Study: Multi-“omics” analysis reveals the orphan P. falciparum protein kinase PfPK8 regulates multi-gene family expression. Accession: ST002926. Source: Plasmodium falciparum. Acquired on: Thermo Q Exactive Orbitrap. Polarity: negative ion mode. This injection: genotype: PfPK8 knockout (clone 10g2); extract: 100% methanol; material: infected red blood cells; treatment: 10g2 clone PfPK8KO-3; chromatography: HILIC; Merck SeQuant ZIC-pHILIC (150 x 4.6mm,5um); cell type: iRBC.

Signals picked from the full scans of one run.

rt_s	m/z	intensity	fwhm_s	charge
716	378.098	3.1e5	15	1
716	719.309	1.0e5	14	1
716	233.066	7.8e4	21	-
716	307.040	6.2e4	46	-
716	291.121	5.8e4	21	-
716	188.545	5.3e4	13	-
716	200.174	5.1e4	34	-
717	287.052	3.8e5	14	-
717	337.104	1.4e5	15	-
717	112.993	1.3e5	8	-
717	247.081	5.9e4	14	-
719	96.970	4.3e5	11	-
720	166.023	1.7e5	92	-
720	112.977	1.3e5	5	-
720	378.134	9.6e4	15	-
720	168.050	7.3e4	35	-
725	359.157	1.7e5	22	-
726	112.997	6.3e4	9	-
728	112.994	1.6e5	11	-
728	112.973	7.0e4	5	-
728	136.033	6.3e4	17	-
730	808.119	1.5e5	10	1
730	403.556	1.1e5	10	2
730	254.698	5.9e4	9	-
730	247.061	5.6e4	9	-
732	531.255	1.2e5	16	1
733	504.210	2.1e5	15	1
733	759.422	1.3e5	19	1
733	201.077	8.4e4	16	-
733	142.917	8.2e4	21	-
734	245.114	5.0e5	17	1
734	757.424	1.1e5	17	1
735	96.962	1.9e5	16	-
735	96.977	1.2e5	12	-
736	199.805	3.5e5	5	-
736	244.119	1.1e5	25	-
736	96.959	6.2e4	7	-
737	216.099	2.5e5	15	-
738	151.046	7.7e4	16	-
738	483.319	6.2e4	17	-
739	490.306	4.1e5	67	-
739	241.094	2.7e5	16	-
739	247.065	1.9e5	14	-
739	256.059	1.9e5	20	1
739	290.088	1.8e5	18	-
739	188.016	1.2e5	15	-
739	503.301	1.0e5	35	-
739	405.109	8.6e4	13	-
739	279.129	7.3e4	23	-
739	228.051	7.0e4	13	-
739	642.347	6.0e4	10	-
739	400.130	5.9e4	13	-
740	211.001	1.4e5	16	-
740	136.892	1.1e5	26	-
741	186.019	3.3e5	16	-
741	169.834	9.1e4	17	-
741	140.919	8.8e4	17	-
741	356.219	5.5e4	13	-
741	370.235	2.5e5	54	-
741	331.149	8.1e4	18	-
741	312.085	6.7e4	14	-
741	631.395	6.4e4	6	-
741	487.380	6.4e4	11	-
741	337.109	6.0e4	10	-
743	299.136	2.5e5	15	1
743	405.227	2.2e5	51	1
743	278.116	5.9e4	12	-
743	179.073	5.5e4	12	-
743	311.169	8.9e4	39	-
743	554.222	5.8e4	9	-
743	286.188	5.7e4	14	-
744	421.211	4.5e5	51	-
744	435.227	3.1e5	47	-
744	335.113	1.6e5	12	-
744	491.308	9.6e4	43	-
744	236.105	6.6e4	20	-
745	257.151	3.2e5	50	-
745	329.153	2.4e5	30	-
745	164.048	2.0e5	11	-
745	141.031	1.9e5	13	-
745	136.863	1.8e5	53	-
745	258.135	1.7e5	29	-
745	215.033	1.4e5	27	-
745	161.046	1.3e5	26	-
745	276.109	1.1e5	13	-
745	399.188	1.1e5	12	-
745	191.056	9.3e4	13	-
745	242.140	9.2e4	115	-
745	303.002	8.9e4	13	-
745	130.957	8.0e4	18	-
745	294.179	7.5e4	16	-
745	243.135	7.4e4	27	-
745	166.046	7.3e4	9	-
745	475.306	6.5e4	27	-
745	519.296	5.8e4	18	-
746	261.138	5.0e5	48	-
746	132.868	4.5e5	51	-
746	426.163	4.1e5	11	1
746	229.048	3.8e5	34	1
746	164.035	3.5e5	45	-
